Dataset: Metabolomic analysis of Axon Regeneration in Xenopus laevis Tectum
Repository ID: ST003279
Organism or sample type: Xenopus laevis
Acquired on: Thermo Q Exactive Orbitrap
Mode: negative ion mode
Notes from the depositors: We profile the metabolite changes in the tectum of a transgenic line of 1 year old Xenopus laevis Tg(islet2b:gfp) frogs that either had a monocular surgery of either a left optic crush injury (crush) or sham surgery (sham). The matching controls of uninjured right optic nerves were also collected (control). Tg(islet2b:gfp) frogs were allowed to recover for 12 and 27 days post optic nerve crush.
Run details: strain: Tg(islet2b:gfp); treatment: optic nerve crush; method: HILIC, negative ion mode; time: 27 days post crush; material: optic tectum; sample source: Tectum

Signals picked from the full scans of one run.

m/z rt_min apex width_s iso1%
92.927 13.31 3.3e4 4 -
180.973 13.31 3.1e4 5 -
166.833 13.31 2.7e4 7 -
102.956 13.31 2.7e4 3 -
159.844 13.31 2.3e4 5 -
123.901 13.31 2.1e4 4 -
223.849 13.31 2.0e4 8 -
381.161 13.31 1.9e4 4 20
437.688 13.31 1.8e4 9 -
248.961 13.31 1.8e4 9 -
94.924 13.31 1.8e4 5 -
127.000 13.31 1.6e4 7 -
93.007 13.31 1.5e4 3 -
136.861 13.31 1.5e4 8 -
158.990 13.31 1.4e4 3 -
203.799 13.31 1.2e4 14 -
107.993 13.31 1.2e4 5 -
190.928 13.31 1.2e4 5 -
125.899 13.31 1.0e4 9 16
148.007 13.31 9.8e3 4 -
94.989 13.31 9.7e3 5 -
135.970 13.31 9.6e3 4 -
186.103 13.31 9.4e3 8 -
467.716 13.31 9.0e3 12 -
140.912 13.31 9.0e3 4 -
119.946 13.31 8.8e3 4 -
118.930 13.31 8.7e3 4 -
471.710 13.31 8.6e3 8 -
421.227 13.31 8.5e3 4 -
214.135 13.31 8.1e3 7 -
142.909 13.31 8.0e3 5 -
188.897 13.31 8.0e3 8 -
125.898 13.31 7.8e3 9 -
170.944 13.31 7.5e3 9 -
190.894 13.31 7.0e3 4 -
155.873 13.31 7.0e3 9 -
129.975 13.31 6.9e3 9 -
182.022 13.31 6.8e3 9 -
236.096 13.31 6.7e3 6 -
91.003 13.31 6.6e3 7 -
250.112 13.31 6.2e3 10 -
116.003 13.31 6.1e3 5 -
194.915 13.31 6.1e3 8 -
228.994 13.31 5.9e3 5 -
262.976 13.31 5.5e3 5 -
137.008 13.31 5.4e3 9 -
222.080 13.31 5.3e3 8 -
167.931 13.31 5.3e3 4 -
108.901 13.31 5.1e3 8 -
261.813 13.31 5.1e3 9 -
88.003 13.31 4.9e3 5 -
173.084 13.31 4.7e3 5 -
256.994 13.31 4.0e3 8 -
116.927 13.31 3.6e3 17 -
166.834 13.31 3.5e3 9 -
280.070 13.31 3.4e3 6 -
212.979 13.31 3.0e3 8 -
68.994 13.31 2.5e3 12 -
146.965 13.31 2.4e3 10 -
87.718 13.31 2.4e3 16 -
114.989 13.31 2.3e3 8 -
87.718 13.31 2.1e3 13 -
87.716 13.31 2.1e3 10 -
209.061 13.31 2.0e3 9 -
184.019 13.31 1.5e3 10 -
344.980 13.31 1.4e3 6 -
87.720 13.38 1.8e3 21 -
166.915 13.41 4.7e3 10 -
168.912 13.41 3.1e3 6 -
134.864 13.46 2.2e4 5 -
84.950 13.46 1.8e4 9 -
92.927 13.46 1.2e4 4 -
128.958 13.46 1.2e4 6 -
102.956 13.46 1.1e4 4 -
93.007 13.46 6.8e3 4 -
137.008 13.46 2.7e3 9 -
287.085 13.46 1.4e3 28 -
789.446 13.50 1.8e3 12 -
173.091 13.53 3.6e4 17 4
205.839 13.53 3.4e4 6 -
84.950 13.53 3.0e4 6 -
219.855 13.53 2.9e4 6 -
221.852 13.53 2.8e4 6 -
439.684 13.53 2.5e4 6 -
441.681 13.53 2.4e4 7 -
259.816 13.53 2.3e4 4 -
161.841 13.53 2.2e4 4 -
92.006 13.53 1.9e4 6 -
180.972 13.53 1.9e4 12 -
92.927 13.53 1.9e4 5 -
196.811 13.53 1.9e4 4 -
128.959 13.53 1.7e4 6 -
158.846 13.53 1.7e4 5 -
159.844 13.53 1.6e4 4 -
91.002 13.53 1.6e4 9 -
443.679 13.53 1.5e4 7 -
437.688 13.53 1.1e4 6 -
163.839 13.53 1.0e4 4 -
223.849 13.53 9.4e3 6 -
94.924 13.53 8.9e3 5 -
119.034 13.53 8.6e3 6 -
469.713 13.53 8.2e3 6 -
187.860 13.53 7.7e3 7 -
166.832 13.53 7.5e3 5 -
445.676 13.53 6.8e3 5 -
189.857 13.53 6.0e3 4 -
170.870 13.53 5.7e3 6 -
104.953 13.53 5.3e3 12 -
211.065 13.53 5.2e3 4 -
256.822 13.53 5.1e3 7 -
169.873 13.53 4.8e3 6 -
411.653 13.53 4.6e3 6 -
155.873 13.53 4.5e3 5 -
166.834 13.53 4.5e3 7 -
250.112 13.53 4.3e3 6 -
189.931 13.53 4.1e3 6 -
190.928 13.53 4.0e3 6 -
150.886 13.53 3.9e3 8 -
221.053 13.53 3.9e3 29 -
413.650 13.53 3.8e3 5 -
179.841 13.53 3.7e3 6 -
172.867 13.53 3.6e3 12 -
116.927 13.53 3.4e3 6 -
415.647 13.53 3.3e3 5 -
253.827 13.53 3.3e3 7 -
150.941 13.53 3.0e3 7 -
152.883 13.53 2.6e3 7 -
157.872 13.53 2.2e3 9 -
241.758 13.53 2.2e3 6 -
259.050 13.53 1.9e3 28 -
384.936 13.53 1.8e3 13 -
160.915 13.53 1.7e3 6 -
432.582 13.53 1.6e3 20 -
186.883 13.53 1.4e3 8 -
238.093 13.53 1.2e3 15 -
284.081 13.53 1.2e3 17 -
72.942 13.53 1.1e3 26 -
94.989 13.57 5.7e3 8 -
134.894 13.60 6.3e3 4 -
193.815 13.64 3.6e4 8 -
219.855 13.64 3.0e4 6 -
221.852 13.64 3.0e4 6 -
158.846 13.64 1.1e4 6 -
127.000 13.64 8.8e3 17 -
421.227 13.64 8.7e3 6 -
188.897 13.64 8.6e3 9 -
163.839 13.64 8.5e3 6 -
136.861 13.64 8.3e3 6 -
148.007 13.64 7.4e3 12 -
166.832 13.64 6.8e3 9 -
135.970 13.64 6.2e3 8 -
129.975 13.64 5.7e3 5 -
116.927 13.64 4.2e3 4 -
155.865 13.64 3.2e3 8 -
278.073 13.64 2.2e3 6 -
199.035 13.64 2.1e3 13 -
298.097 13.64 1.6e3 9 -
120.927 13.64 1.5e3 17 -
146.031 13.64 1.2e3 15 -
144.034 13.64 1.0e3 5 -
136.862 13.67 2.2e4 6 -
159.844 13.67 1.5e4 6 -
441.682 13.67 1.4e4 8 -
123.901 13.67 1.2e4 6 -
209.833 13.67 1.2e4 6 -
443.679 13.67 1.1e4 8 -
162.842 13.67 1.0e4 6 -
223.849 13.67 9.8e3 10 -
125.899 13.67 6.0e3 6 -
467.716 13.67 5.2e3 18 -
170.870 13.67 4.8e3 8 -
197.813 13.67 4.6e3 7 -
253.827 13.67 4.3e3 7 -
169.873 13.67 4.2e3 9 -
258.819 13.67 4.0e3 10 -
445.676 13.67 3.6e3 7 -
471.710 13.67 3.4e3 9 -
179.902 13.67 3.1e3 7 -
189.931 13.67 3.0e3 6 -
190.928 13.67 2.8e3 6 -
411.653 13.67 2.1e3 8 -
206.944 13.67 2.0e3 5 -
279.867 13.67 1.8e3 17 -
245.947 13.67 1.7e3 15 -
332.922 13.67 1.5e3 7 -
184.886 13.67 1.1e3 10 -
166.915 13.69 5.0e3 9 -
213.970 13.69 1.5e3 14 -
231.071 13.69 1.4e3 8 -
91.876 13.71 1.1e3 8 -
92.927 13.73 1.2e4 5 -
93.007 13.73 5.7e3 6 -
993.601 13.73 1.4e3 12 -
114.989 13.73 9.1e2 9 -
132.867 13.74 3.4e4 5 -
200.805 13.74 6.3e3 7 -
186.864 13.76 1.3e3 15 -
416.609 13.76 1.2e3 12 -
192.891 13.76 8.6e2 5 -
87.717 13.80 1.6e3 7 -
